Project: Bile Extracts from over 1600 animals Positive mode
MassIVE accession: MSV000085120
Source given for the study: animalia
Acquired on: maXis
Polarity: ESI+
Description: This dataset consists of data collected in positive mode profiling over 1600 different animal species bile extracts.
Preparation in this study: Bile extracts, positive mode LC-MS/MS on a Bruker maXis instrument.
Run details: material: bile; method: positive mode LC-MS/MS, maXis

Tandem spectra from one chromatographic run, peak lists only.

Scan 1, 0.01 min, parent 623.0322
m=540.0062;h=10000 | m=623.0317;h=9851 | m=477.9890;h=4382 | m=558.0171;h=4022 | m=393.9702;h=2964 | m=475.9926;h=2738 |
m=455.9886;h=2352 | m=415.9753;h=1889 | m=413.9774;h=1746 | m=331.9539;h=1568 | m=541.0099;h=1282 | m=351.9604;h=1101 |
m=457.9858;h=790 | m=289.9441;h=786

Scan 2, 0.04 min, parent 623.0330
m=540.0060;h=10000 | m=623.0318;h=9581 | m=477.9888;h=3448 | m=558.0166;h=2839 | m=475.9954;h=2554 | m=393.9686;h=2321 |
m=455.9866;h=2111 | m=413.9790;h=1424 | m=415.9709;h=1357 | m=541.0092;h=1270 | m=331.9537;h=1251 | m=351.9604;h=990 |
m=457.9813;h=622 | m=287.9459;h=547

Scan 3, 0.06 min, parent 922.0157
m=922.0156;h=10000 | m=790.9590;h=430 | m=677.9699;h=283 | m=644.0003;h=267 | m=520.0375;h=260

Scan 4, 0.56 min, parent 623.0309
m=540.0048;h=10000 | m=623.0320;h=9641 | m=477.9890;h=4176 | m=558.0129;h=3177 | m=475.9946;h=2542 | m=455.9875;h=2374 |
m=393.9692;h=2290 | m=415.9740;h=1651 | m=413.9758;h=1392 | m=351.9615;h=1274 | m=331.9516;h=1246 | m=541.0111;h=1230 |
m=457.9835;h=877 | m=353.9523;h=742

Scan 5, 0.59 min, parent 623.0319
m=540.0073;h=10000 | m=623.0323;h=8894 | m=477.9895;h=3335 | m=558.0166;h=3302 | m=475.9913;h=2107 | m=455.9884;h=1877 |
m=393.9703;h=1874 | m=413.9762;h=1624 | m=415.9721;h=1405 | m=541.0073;h=1225 | m=331.9552;h=1030 | m=351.9607;h=937 |
m=289.9426;h=814 | m=457.9752;h=683

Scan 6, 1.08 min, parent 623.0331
m=540.0076;h=10000 | m=623.0309;h=8369 | m=477.9900;h=3749 | m=558.0187;h=3221 | m=393.9715;h=2544 | m=455.9859;h=2227 |
m=475.9934;h=2207 | m=413.9774;h=1570 | m=331.9543;h=1554 | m=415.9707;h=1205 | m=351.9603;h=1068 | m=541.0093;h=902 |
m=289.9426;h=765 | m=457.9868;h=760

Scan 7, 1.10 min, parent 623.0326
m=540.0059;h=10000 | m=623.0303;h=9746 | m=477.9893;h=4127 | m=558.0193;h=3161 | m=393.9688;h=2173 | m=455.9863;h=2163 |
m=475.9929;h=2071 | m=415.9696;h=1559 | m=413.9753;h=1383 | m=541.0084;h=1256 | m=351.9603;h=1035 | m=331.9536;h=949 |
m=289.9402;h=803 | m=478.9867;h=718

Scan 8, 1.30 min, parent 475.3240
m=249.1583;h=10000 | m=250.1582;h=2390 | m=249.1078;h=1028 | m=250.1172;h=549 | m=321.2055;h=427

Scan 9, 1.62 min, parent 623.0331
m=540.0059;h=10000 | m=623.0325;h=9295 | m=477.9879;h=4177 | m=558.0140;h=3317 | m=393.9693;h=2661 | m=475.9930;h=2535 |
m=455.9880;h=2198 | m=415.9719;h=1935 | m=413.9776;h=1688 | m=331.9525;h=1467 | m=351.9596;h=1239 | m=541.0081;h=1237 |
m=289.9434;h=802 | m=457.9816;h=746

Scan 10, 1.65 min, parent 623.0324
m=540.0062;h=10000 | m=623.0327;h=9810 | m=477.9897;h=4616 | m=558.0197;h=3502 | m=455.9874;h=2641 | m=475.9911;h=2498 |
m=393.9691;h=2476 | m=331.9541;h=1707 | m=413.9788;h=1500 | m=415.9712;h=1406 | m=541.0084;h=1296 | m=351.9582;h=994 |
m=289.9436;h=911 | m=290.9297;h=598

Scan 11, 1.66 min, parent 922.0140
m=922.0118;h=10000 | m=789.9888;h=322 | m=623.0024;h=319 | m=677.9712;h=282 | m=224.0888;h=231 | m=622.0007;h=219 |
m=130.0184;h=216 | m=524.9501;h=213

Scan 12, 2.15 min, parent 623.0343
m=540.0079;h=10000 | m=623.0315;h=9071 | m=477.9879;h=3224 | m=558.0156;h=3087 | m=393.9693;h=2602 | m=475.9939;h=2205 |
m=455.9838;h=2020 | m=413.9767;h=1640 | m=331.9524;h=1437 | m=415.9720;h=1288 | m=541.0095;h=1234 | m=351.9603;h=1029 |
m=289.9434;h=876 | m=457.9841;h=655

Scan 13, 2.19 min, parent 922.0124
m=922.0098;h=10000 | m=644.0042;h=376 | m=746.3756;h=298 | m=357.1020;h=290 | m=190.9598;h=275

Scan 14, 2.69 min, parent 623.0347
m=540.0062;h=10000 | m=623.0333;h=8939 | m=477.9883;h=3774 | m=558.0190;h=3364 | m=393.9693;h=2564 | m=475.9922;h=2403 |
m=455.9908;h=1668 | m=413.9761;h=1500 | m=415.9741;h=1406 | m=331.9524;h=1177 | m=541.0101;h=1082 | m=351.9576;h=686 |
m=289.9458;h=660 | m=478.9968;h=556

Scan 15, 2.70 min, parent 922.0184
m=301.0717;h=10000 | m=922.0193;h=9492 | m=302.0791;h=1318 | m=302.0547;h=949 | m=303.0693;h=794 | m=301.0018;h=643 |
m=301.1964;h=382 | m=677.9824;h=382 | m=279.0781;h=378 | m=789.9151;h=319 | m=301.1486;h=307 | m=714.8242;h=302 |
m=634.9819;h=290 | m=146.0727;h=286

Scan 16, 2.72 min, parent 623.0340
m=540.0054;h=10000 | m=623.0325;h=8826 | m=477.9911;h=3948 | m=558.0175;h=3166 | m=393.9713;h=2351 | m=475.9936;h=2274 |
m=455.9853;h=1942 | m=415.9706;h=1483 | m=413.9762;h=1247 | m=331.9515;h=1175 | m=541.0018;h=925 | m=351.9611;h=833 |
m=289.9418;h=762 | m=291.9351;h=592

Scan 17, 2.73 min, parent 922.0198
m=922.0137;h=10000 | m=301.0734;h=3594 | m=302.0796;h=501 | m=644.0005;h=393 | m=789.9889;h=360 | m=790.9731;h=259 |
m=301.1302;h=252 | m=164.0608;h=249 | m=544.1146;h=245 | m=140.0683;h=241

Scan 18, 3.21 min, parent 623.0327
m=540.0056;h=10000 | m=623.0304;h=9695 | m=477.9872;h=4300 | m=558.0178;h=3627 | m=475.9958;h=2422 | m=455.9858;h=2396 |
m=393.9706;h=2355 | m=331.9534;h=1748 | m=413.9771;h=1696 | m=415.9736;h=1529 | m=541.0074;h=1458 | m=351.9605;h=1049 |
m=478.9844;h=677 | m=289.9406;h=667

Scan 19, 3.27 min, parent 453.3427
m=453.3392;h=10000 | m=210.1473;h=9316 | m=209.1624;h=6636 | m=435.3233;h=4045 | m=100.1087;h=3792 | m=326.2794;h=2913 |
m=182.1536;h=2849 | m=226.1911;h=2664 | m=336.2232;h=2004 | m=211.1470;h=1401 | m=139.0871;h=1396 | m=227.1769;h=1354 |
m=128.0644;h=985 | m=308.2660;h=813

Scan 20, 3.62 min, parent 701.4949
m=701.4949;h=10000 | m=644.0062;h=3025 | m=643.9213;h=802 | m=184.0736;h=693 | m=645.0196;h=544 | m=327.2289;h=517 |
m=372.2090;h=490 | m=337.2170;h=469 | m=473.1567;h=469 | m=603.9909;h=455 | m=683.1171;h=455

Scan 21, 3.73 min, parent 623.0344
m=540.0060;h=10000 | m=623.0311;h=9072 | m=477.9903;h=4579 | m=558.0185;h=3628 | m=475.9950;h=2640 | m=393.9720;h=2421 |
m=455.9868;h=2109 | m=413.9749;h=1723 | m=415.9733;h=1685 | m=331.9530;h=1453 | m=541.0093;h=1352 | m=289.9434;h=1058 |
m=351.9558;h=846 | m=457.9856;h=781

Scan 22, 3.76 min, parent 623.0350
m=540.0071;h=10000 | m=623.0346;h=8836 | m=477.9891;h=3855 | m=558.0170;h=2873 | m=393.9708;h=2576 | m=455.9859;h=1927 |
m=475.9982;h=1731 | m=415.9702;h=1350 | m=413.9735;h=1248 | m=331.9507;h=1085 | m=541.0091;h=1008 | m=351.9595;h=719 |
m=289.9432;h=704 | m=353.9527;h=630

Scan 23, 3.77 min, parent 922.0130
m=922.0097;h=10000 | m=727.1898;h=549 | m=608.2195;h=446 | m=790.0173;h=402 | m=793.4911;h=378 | m=706.7264;h=373 |
m=369.6847;h=343

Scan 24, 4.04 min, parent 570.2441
m=570.2391;h=10000 | m=552.2386;h=1832 | m=491.3346;h=1024 | m=199.9921;h=648 | m=553.2543;h=541 | m=534.1899;h=468 |
m=552.1753;h=448 | m=397.3064;h=434 | m=235.1108;h=419 | m=116.0630;h=395 | m=500.2683;h=395 | m=243.1328;h=390 |
m=147.9989;h=370 | m=277.1585;h=361

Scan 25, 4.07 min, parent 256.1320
m=105.0328;h=10000 | m=117.0671;h=1969 | m=106.0326;h=1017 | m=115.0524;h=976 | m=134.0944;h=960 | m=238.1151;h=796 |
m=104.0542;h=730 | m=228.0143;h=550

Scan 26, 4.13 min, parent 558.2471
m=558.2509;h=10000 | m=556.2211;h=482 | m=169.9734;h=259 | m=555.2629;h=243 | m=553.2380;h=221 | m=555.2100;h=215 |
m=197.9688;h=205 | m=501.2654;h=155 | m=540.2347;h=137 | m=251.1327;h=135 | m=385.1995;h=135

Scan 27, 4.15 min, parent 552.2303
m=552.2336;h=10000 | m=534.2087;h=500 | m=518.2644;h=351 | m=518.2241;h=346 | m=244.1202;h=257 | m=111.0643;h=236 |
m=211.0917;h=226 | m=184.0537;h=221 | m=524.2083;h=221 | m=478.2543;h=218 | m=173.0973;h=215 | m=542.2387;h=213 |
m=496.2909;h=208 | m=550.2026;h=203

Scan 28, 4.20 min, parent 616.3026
m=518.3299;h=10000 | m=519.3430;h=4248 | m=519.2837;h=1132 | m=558.2516;h=709 | m=219.0871;h=702 | m=286.1239;h=664 |
m=596.3504;h=611 | m=127.0074;h=581 | m=456.8855;h=566 | m=186.0740;h=558 | m=135.0056;h=551 | m=171.1527;h=544 |
m=376.9849;h=544 | m=499.1555;h=544

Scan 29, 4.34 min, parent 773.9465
m=480.2761;h=10000 | m=481.2790;h=3098 | m=498.2870;h=1232 | m=482.2767;h=875 | m=462.2665;h=638 | m=516.2971;h=536 |
m=499.2913;h=382 | m=463.2700;h=201

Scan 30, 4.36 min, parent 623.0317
m=540.0064;h=10000 | m=623.0317;h=9007 | m=477.9888;h=4054 | m=558.0166;h=3326 | m=475.9948;h=2278 | m=393.9702;h=2244 |
m=455.9862;h=2150 | m=413.9752;h=1582 | m=415.9731;h=1421 | m=541.0076;h=1269 | m=331.9523;h=1109 | m=351.9604;h=920 |
m=457.9831;h=731 | m=289.9416;h=710

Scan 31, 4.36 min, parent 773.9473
m=480.2758;h=10000 | m=481.2792;h=2932 | m=498.2867;h=1074 | m=482.2762;h=874 | m=462.2650;h=722 | m=516.2982;h=433 |
m=499.2886;h=366 | m=463.2680;h=224 | m=201.1641;h=223 | m=337.2523;h=212

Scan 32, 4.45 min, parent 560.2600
m=560.2648;h=10000 | m=558.2395;h=452 | m=169.9898;h=330 | m=524.2382;h=330 | m=543.2435;h=261 | m=557.2458;h=258 |
m=337.2541;h=248 | m=480.2896;h=248 | m=558.2065;h=246 | m=175.1089;h=233 | m=542.2498;h=219 | m=540.8607;h=206 |
m=557.2106;h=204 | m=434.1016;h=191

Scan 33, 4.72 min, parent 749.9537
m=464.2818;h=10000 | m=465.2859;h=2637 | m=482.2952;h=1252 | m=466.2840;h=795 | m=483.2928;h=317 | m=339.2673;h=253 |
m=467.2873;h=227 | m=126.0215;h=217

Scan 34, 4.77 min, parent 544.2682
m=544.2644;h=10000 | m=542.2416;h=523 | m=242.0108;h=243 | m=502.2324;h=240 | m=524.2404;h=240 | m=542.3832;h=222 |
m=368.2739;h=220 | m=526.2242;h=217 | m=195.0139;h=204 | m=274.0810;h=189 | m=527.2643;h=174

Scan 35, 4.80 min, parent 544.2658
m=544.2653;h=10000 | m=526.2516;h=266 | m=523.2980;h=215 | m=387.0088;h=179 | m=502.2424;h=170 | m=148.1192;h=167 |
m=267.1908;h=167 | m=508.1944;h=167 | m=154.1075;h=165 | m=518.2145;h=163 | m=224.0107;h=158 | m=242.0116;h=156 |
m=266.1803;h=154

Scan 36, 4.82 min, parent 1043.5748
m=544.2668;h=10000 | m=545.2708;h=3108 | m=522.2936;h=1967 | m=544.1938;h=1558 | m=464.2762;h=1241 | m=523.2811;h=651 |
m=504.1683;h=540 | m=467.2590;h=484 | m=1043.5681;h=484 | m=546.2708;h=478 | m=706.5262;h=459 | m=524.2917;h=453 |
m=522.2143;h=447 | m=295.1807;h=434

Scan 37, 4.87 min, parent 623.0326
m=540.0055;h=10000 | m=623.0316;h=7698 | m=477.9870;h=4345 | m=475.9956;h=2774 | m=558.0153;h=2705 | m=455.9893;h=2489 |
m=393.9697;h=1900 | m=541.0098;h=1592 | m=331.9523;h=1467 | m=413.9726;h=1433 | m=415.9687;h=1345 | m=351.9595;h=1036 |
m=353.9559;h=776 | m=457.9867;h=727

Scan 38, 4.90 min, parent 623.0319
m=540.0052;h=10000 | m=623.0311;h=9062 | m=477.9890;h=3914 | m=558.0187;h=3289 | m=393.9695;h=2943 | m=475.9945;h=2715 |
m=455.9865;h=2328 | m=413.9759;h=2039 | m=415.9697;h=1896 | m=541.0113;h=1510 | m=331.9544;h=1485 | m=351.9611;h=962 |
m=289.9428;h=870 | m=291.9412;h=643

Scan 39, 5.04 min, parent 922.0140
m=922.0175;h=10000 | m=660.1760;h=590 | m=544.2650;h=482

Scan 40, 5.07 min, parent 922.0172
m=922.0149;h=10000 | m=140.0650;h=2063 | m=473.2560;h=749 | m=134.9948;h=626 | m=301.1395;h=604 | m=335.9756;h=580 |
m=376.9771;h=580 | m=677.9684;h=580 | m=652.3379;h=512 | m=704.1521;h=512

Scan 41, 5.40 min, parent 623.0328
m=623.0329;h=10000 | m=540.0056;h=9777 | m=477.9895;h=4725 | m=558.0182;h=3534 | m=393.9755;h=2534 | m=475.9931;h=2249 |
m=455.9820;h=1743 | m=415.9720;h=1735 | m=413.9711;h=1408 | m=331.9543;h=1343 | m=541.0085;h=1242 | m=351.9601;h=1147 |
m=457.9806;h=900 | m=289.9481;h=672

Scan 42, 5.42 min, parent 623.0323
m=540.0059;h=10000 | m=623.0320;h=9794 | m=477.9893;h=3773 | m=558.0168;h=3668 | m=393.9711;h=2483 | m=475.9941;h=1992 |
m=455.9862;h=1598 | m=413.9728;h=1530 | m=415.9622;h=1182 | m=541.0022;h=1007 | m=331.9536;h=887 | m=351.9601;h=815 |
m=289.9414;h=788 | m=457.9780;h=728

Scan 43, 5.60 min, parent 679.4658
m=679.4643;h=10000 | m=622.0317;h=1813 | m=621.9912;h=656 | m=227.1245;h=650 | m=224.8818;h=597 | m=142.9348;h=496 |
m=355.2215;h=402

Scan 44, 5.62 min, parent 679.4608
m=679.4558;h=10000 | m=164.9127;h=712 | m=118.0951;h=581 | m=615.1404;h=581 | m=460.3634;h=558 | m=361.2104;h=551 |
m=583.2913;h=536 | m=159.9754;h=520 | m=273.0133;h=520 | m=306.9398;h=513

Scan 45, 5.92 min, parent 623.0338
m=540.0068;h=10000 | m=623.0316;h=9216 | m=477.9887;h=4504 | m=558.0140;h=2944 | m=393.9655;h=2004 | m=475.9913;h=1929 |
m=413.9777;h=1776 | m=455.9883;h=1701 | m=415.9709;h=1419 | m=331.9557;h=1224 | m=351.9549;h=989 | m=541.0143;h=963 |
m=353.9577;h=879 | m=291.9416;h=876

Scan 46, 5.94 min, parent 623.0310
m=540.0045;h=10000 | m=623.0311;h=8988 | m=477.9895;h=4696 | m=558.0168;h=3765 | m=475.9950;h=2586 | m=393.9687;h=2312 |
m=455.9890;h=2188 | m=413.9727;h=1627 | m=331.9554;h=1623 | m=415.9666;h=1515 | m=541.0103;h=1415 | m=351.9642;h=1326 |
m=289.9497;h=1006 | m=353.9536;h=761

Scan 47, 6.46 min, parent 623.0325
m=623.0327;h=10000 | m=540.0054;h=9485 | m=477.9901;h=5831 | m=558.0195;h=3128 | m=393.9679;h=2945 | m=455.9840;h=2843 |
m=475.9936;h=2734 | m=413.9740;h=1660 | m=331.9510;h=1622 | m=415.9658;h=1405 | m=541.0046;h=1155 | m=351.9589;h=1062 |
m=289.9452;h=900 | m=353.9569;h=835

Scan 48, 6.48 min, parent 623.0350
m=540.0059;h=10000 | m=623.0322;h=9384 | m=477.9892;h=4462 | m=558.0213;h=2982 | m=393.9687;h=2757 | m=475.9969;h=2582 |
m=455.9841;h=2525 | m=415.9677;h=1751 | m=331.9520;h=1653 | m=413.9773;h=1504 | m=541.0123;h=1324 | m=351.9552;h=1309 |
m=289.9424;h=1101 | m=457.9888;h=818

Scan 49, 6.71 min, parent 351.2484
m=184.0738;h=10000 | m=264.2667;h=7007 | m=265.2730;h=1344 | m=185.0774;h=1218 | m=124.9991;h=1174 | m=266.2601;h=928 |
m=185.0564;h=710 | m=256.2628;h=688 | m=186.0796;h=541 | m=341.2646;h=426 | m=250.1244;h=404 | m=208.9742;h=371

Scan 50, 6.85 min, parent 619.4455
m=540.0051;h=10000 | m=477.9843;h=5161 | m=619.4432;h=4294 | m=558.0214;h=3608 | m=475.9946;h=2693 | m=393.9771;h=2607 |
m=455.9892;h=2207 | m=413.9746;h=1735 | m=331.9529;h=1429 | m=415.9713;h=1246 | m=393.9507;h=1207 | m=540.9944;h=1017 |
m=351.9623;h=964 | m=395.9616;h=933

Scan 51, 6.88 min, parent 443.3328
m=443.3308;h=10000 | m=178.0669;h=381 | m=182.9517;h=300 | m=377.2545;h=292 | m=325.2069;h=227 | m=188.0780;h=184

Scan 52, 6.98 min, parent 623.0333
m=623.0317;h=10000 | m=540.0079;h=9847 | m=477.9876;h=4611 | m=558.0209;h=3280 | m=475.9920;h=2599 | m=415.9722;h=2108 |
m=393.9643;h=1990 | m=455.9828;h=1917 | m=413.9750;h=1804 | m=351.9623;h=874 | m=331.9537;h=870 | m=541.0074;h=854 |
m=457.9886;h=828 | m=373.9569;h=778

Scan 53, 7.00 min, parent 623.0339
m=540.0031;h=10000 | m=623.0342;h=8359 | m=477.9906;h=4204 | m=558.0142;h=3282 | m=455.9857;h=2171 | m=475.9926;h=2166 |
m=415.9735;h=1692 | m=393.9693;h=1632 | m=413.9813;h=1351 | m=541.0148;h=1184 | m=331.9535;h=965 | m=395.9628;h=687 |
m=289.9380;h=660 | m=290.9298;h=648

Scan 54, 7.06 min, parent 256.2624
m=256.2600;h=10000 | m=102.0917;h=2028 | m=95.0736;h=752 | m=97.0651;h=630 | m=121.1071;h=630 | m=109.1039;h=623 |
m=163.1358;h=600 | m=129.1257;h=562 | m=125.1290;h=539

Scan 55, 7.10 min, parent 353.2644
m=184.0725;h=10000 | m=264.2657;h=4456 | m=124.9977;h=1478 | m=265.2581;h=897 | m=185.0745;h=362 | m=264.2263;h=358 |
m=131.0038;h=319 | m=121.0934;h=316 | m=169.0114;h=301 | m=108.0885;h=269 | m=265.2123;h=259 | m=295.2000;h=248 |
m=298.3136;h=248 | m=98.0986;h=245

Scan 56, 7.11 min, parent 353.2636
m=184.0709;h=10000 | m=264.2672;h=3716 | m=185.0813;h=1484 | m=167.0281;h=1224 | m=332.2253;h=1036 | m=124.9989;h=978 |
m=331.2179;h=912 | m=265.2541;h=746 | m=133.0095;h=623 | m=167.0033;h=623 | m=213.1284;h=558 | m=256.2427;h=514 |
m=265.2846;h=485

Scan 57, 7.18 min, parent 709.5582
m=184.0737;h=10000 | m=353.2629;h=7417 | m=379.2798;h=4316 | m=185.0776;h=3113 | m=380.2784;h=2073 | m=354.2710;h=1027 |
m=186.0726;h=950 | m=380.2414;h=447 | m=125.0010;h=427 | m=381.2666;h=415 | m=354.2352;h=391 | m=174.9509;h=306 |
m=264.0943;h=286 | m=350.2279;h=282

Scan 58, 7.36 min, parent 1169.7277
m=536.4979;h=10000 | m=518.4832;h=4104 | m=292.1000;h=3081 | m=274.0877;h=2937 | m=537.5202;h=2761 | m=264.2651;h=2683 |
m=537.4973;h=2466 | m=519.5100;h=2112 | m=699.5598;h=1902 | m=698.5244;h=1738 | m=506.4899;h=1633 | m=698.5630;h=1449 |
m=252.2732;h=1410 | m=272.2597;h=1364

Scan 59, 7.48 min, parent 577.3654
m=301.2117;h=10000 | m=264.2647;h=4722 | m=265.2704;h=2085 | m=302.2138;h=1833 | m=274.0939;h=1504 | m=301.1587;h=1396 |
m=520.5017;h=1108 | m=167.0341;h=1085 | m=252.2694;h=977 | m=520.4713;h=953 | m=121.0239;h=845 | m=301.1280;h=827 |
m=283.2804;h=695 | m=256.0883;h=683

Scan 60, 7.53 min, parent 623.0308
m=623.0297;h=10000 | m=540.0029;h=9453 | m=477.9900;h=4225 | m=558.0194;h=3685 | m=475.9952;h=3165 | m=393.9661;h=2708 |
m=455.9850;h=2323 | m=541.0098;h=2093 | m=415.9694;h=1896 | m=413.9750;h=1529 | m=331.9479;h=1382 | m=391.9895;h=841 |
m=292.9294;h=829 | m=287.9439;h=810
